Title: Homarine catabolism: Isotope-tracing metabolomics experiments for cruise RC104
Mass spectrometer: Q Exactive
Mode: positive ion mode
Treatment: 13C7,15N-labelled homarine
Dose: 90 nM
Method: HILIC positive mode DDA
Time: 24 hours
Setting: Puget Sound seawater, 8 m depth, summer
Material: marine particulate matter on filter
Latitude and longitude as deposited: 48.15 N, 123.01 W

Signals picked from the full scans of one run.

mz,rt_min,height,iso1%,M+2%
195.123,0.36,8.0e3,-,-
324.074,0.38,6.7e3,-,-
316.321,0.46,5.9e3,-,-
195.123,0.51,7.7e3,-,-
264.159,0.51,6.0e3,-,-
497.279,0.63,5.8e3,-,-
195.123,0.65,7.6e3,-,-
209.165,0.65,6.1e3,-,-
136.971,0.71,6.3e3,-,-
195.123,0.78,7.2e3,-,-
158.081,0.78,6.2e3,-,-
245.096,0.78,6.0e3,-,-
215.089,1.01,1.1e4,-,-
82.866,1.01,6.0e3,-,-
83.066,1.04,2.4e4,-,-
169.134,1.13,5.9e3,-,-
83.056,1.16,2.0e4,-,-
83.075,1.16,5.9e3,-,-
267.172,1.16,5.8e3,-,-
215.089,1.18,8.8e3,-,-
756.493,1.18,6.8e3,-,-
638.378,1.21,6.1e3,-,-
436.342,1.23,4.0e4,30,-
580.336,1.23,1.4e4,-,-
500.379,1.23,1.3e4,-,-
392.287,1.23,1.2e4,-,-
213.095,1.23,6.8e3,-,-
640.318,1.26,2.4e4,-,-
596.328,1.26,1.3e4,-,-
622.306,1.26,6.0e3,-,-
522.294,1.33,4.1e4,24,-
460.269,1.33,3.2e4,-,-
213.931,1.33,2.2e4,-,-
243.183,1.33,2.0e4,-,-
415.211,1.33,2.0e4,-,-
443.341,1.33,1.0e4,-,-
641.321,1.36,6.3e3,-,-
464.252,1.38,5.0e4,19,-
364.284,1.38,2.0e4,-,-
325.237,1.38,1.8e4,-,-
462.237,1.38,1.4e4,-,-
440.322,1.38,9.0e3,-,-
396.295,1.38,8.8e3,-,-
442.337,1.41,4.3e4,-,-
432.238,1.41,3.9e4,25,63
452.249,1.41,2.8e4,24,-
524.270,1.41,2.2e4,28,-
382.280,1.41,1.7e4,-,-
385.299,1.41,1.6e4,-,-
464.213,1.41,1.5e4,-,-
404.195,1.41,1.1e4,-,-
492.283,1.41,1.1e4,-,-
461.273,1.41,9.1e3,-,-
243.685,1.41,6.1e3,-,-
473.265,1.41,5.8e3,-,-
456.224,1.43,1.9e4,-,-
331.209,1.43,1.6e4,-,-
352.269,1.43,8.1e3,-,-
418.259,1.43,7.0e3,-,-
354.285,1.46,4.3e4,-,-
406.210,1.46,3.9e4,-,-
479.300,1.46,3.4e4,-,-
83.056,1.46,2.0e4,-,-
362.269,1.46,1.7e4,-,-
334.238,1.46,1.5e4,-,-
349.205,1.46,1.0e4,-,-
412.327,1.46,9.0e3,-,-
624.359,1.46,6.3e3,-,-
303.144,1.49,4.4e4,-,-
269.211,1.49,4.1e4,-,-
336.253,1.49,4.1e4,23,25
294.227,1.49,1.1e4,-,-
325.126,1.49,9.2e3,-,-
392.206,1.49,7.0e3,-,-
404.279,1.49,7.0e3,-,-
358.295,1.49,6.9e3,-,-
303.159,1.49,6.5e3,-,-
315.195,1.51,4.2e4,-,-
314.269,1.51,3.6e4,22,-
338.217,1.51,2.3e4,-,-
301.216,1.51,1.9e4,-,-
338.269,1.51,1.8e4,-,-
398.182,1.51,1.6e4,-,-
470.260,1.51,1.4e4,-,-
317.175,1.51,1.2e4,-,-
316.284,1.51,1.2e4,-,-
406.222,1.51,1.1e4,-,-
436.269,1.51,8.4e3,-,-
419.242,1.51,8.4e3,-,-
288.253,1.51,8.0e3,-,-
360.253,1.51,7.5e3,-,-
341.211,1.51,7.4e3,-,-
324.238,1.54,5.2e4,-,-
586.307,1.54,4.8e4,29,-
317.211,1.54,4.8e4,22,-
378.264,1.54,4.6e4,28,-
299.200,1.54,4.2e4,-,-
421.258,1.54,4.0e4,-,-
324.202,1.54,3.7e4,-,-
263.164,1.54,3.4e4,-,-
289.180,1.54,3.4e4,22,-
296.243,1.54,3.3e4,-,-
291.195,1.54,3.3e4,-,-
333.206,1.54,2.6e4,-,-
376.248,1.54,2.6e4,-,-
367.269,1.54,2.1e4,-,-
312.253,1.54,2.1e4,-,-
249.185,1.54,2.1e4,-,-
310.238,1.54,1.8e4,-,-
406.295,1.54,1.8e4,-,-
357.204,1.54,1.7e4,-,-
163.075,1.54,1.6e4,-,-
348.169,1.54,1.5e4,-,-
251.200,1.54,1.4e4,-,-
422.290,1.54,1.4e4,-,-
376.200,1.54,1.2e4,-,-
420.274,1.54,1.2e4,-,-
390.227,1.54,1.1e4,-,-
396.238,1.54,1.1e4,-,-
382.295,1.54,9.7e3,-,-
315.159,1.54,9.6e3,-,-
358.259,1.54,9.6e3,-,-
406.243,1.54,8.9e3,-,-
308.207,1.54,8.8e3,-,-
297.206,1.54,7.5e3,-,-
556.296,1.54,6.3e3,-,-
273.185,1.56,3.6e4,25,-
275.200,1.56,3.0e4,-,-
267.195,1.56,3.0e4,-,-
247.169,1.56,2.3e4,-,-
265.180,1.56,2.2e4,-,-
308.222,1.56,2.0e4,-,-
356.279,1.56,2.0e4,-,-
350.232,1.56,1.9e4,-,-
119.086,1.56,1.4e4,-,-
305.175,1.56,1.3e4,-,-
348.217,1.56,1.2e4,-,-
277.180,1.56,1.1e4,-,-
231.138,1.56,1.0e4,-,-
337.237,1.56,1.0e4,-,-
329.175,1.56,9.2e3,-,-
209.154,1.56,9.1e3,-,-
145.101,1.56,8.5e3,-,-
354.264,1.58,4.5e4,27,-
354.212,1.58,2.4e4,-,-
279.159,1.58,1.9e4,-,-
293.211,1.58,1.5e4,-,-
271.169,1.58,1.4e4,-,-
316.199,1.58,9.6e3,-,-
319.190,1.58,9.1e3,-,-
89.060,1.58,8.9e3,-,-
135.080,1.58,8.9e3,-,-
339.253,1.58,8.9e3,-,-
330.264,1.61,3.5e4,-,-
394.259,1.61,3.4e4,-,-
234.134,1.61,2.2e4,-,-
370.295,1.61,1.8e4,-,-
266.196,1.61,1.7e4,-,-
207.159,1.61,1.5e4,-,-
420.223,1.61,1.5e4,-,-
397.278,1.61,1.4e4,-,-
398.254,1.61,1.2e4,-,-
378.212,1.61,1.2e4,-,-
312.217,1.61,1.1e4,-,-
366.264,1.61,1.1e4,-,-
370.222,1.61,1.0e4,-,-
336.217,1.61,9.6e3,-,-
340.248,1.61,8.7e3,-,-
338.196,1.61,8.6e3,-,-
192.138,1.61,7.4e3,-,-
310.186,1.64,3.2e4,-,-
324.217,1.64,3.0e4,-,-
300.217,1.64,2.7e4,-,-
302.232,1.64,2.5e4,-,-
158.154,1.64,2.4e4,-,-
331.190,1.64,2.2e4,-,-
366.227,1.64,2.1e4,-,-
380.243,1.64,1.8e4,-,-
298.201,1.64,1.8e4,-,-
268.212,1.64,1.7e4,-,-
173.081,1.64,1.7e4,-,-
222.134,1.64,1.7e4,-,-
255.159,1.64,1.4e4,-,-
408.238,1.64,1.4e4,-,-
398.238,1.64,1.4e4,-,-
380.206,1.64,1.3e4,-,-
378.227,1.64,1.3e4,-,-
424.306,1.64,1.3e4,-,-
438.285,1.64,1.2e4,-,-
172.170,1.64,9.8e3,-,-
334.201,1.64,9.3e3,-,-
373.199,1.64,8.9e3,-,-
191.164,1.64,8.7e3,-,-
340.233,1.64,8.7e3,-,-
275.164,1.64,8.6e3,-,-
338.232,1.64,8.1e3,-,-
175.112,1.64,7.8e3,-,-
217.107,1.66,4.7e4,-,-
370.207,1.66,4.0e4,-,-
468.244,1.66,3.7e4,-,-
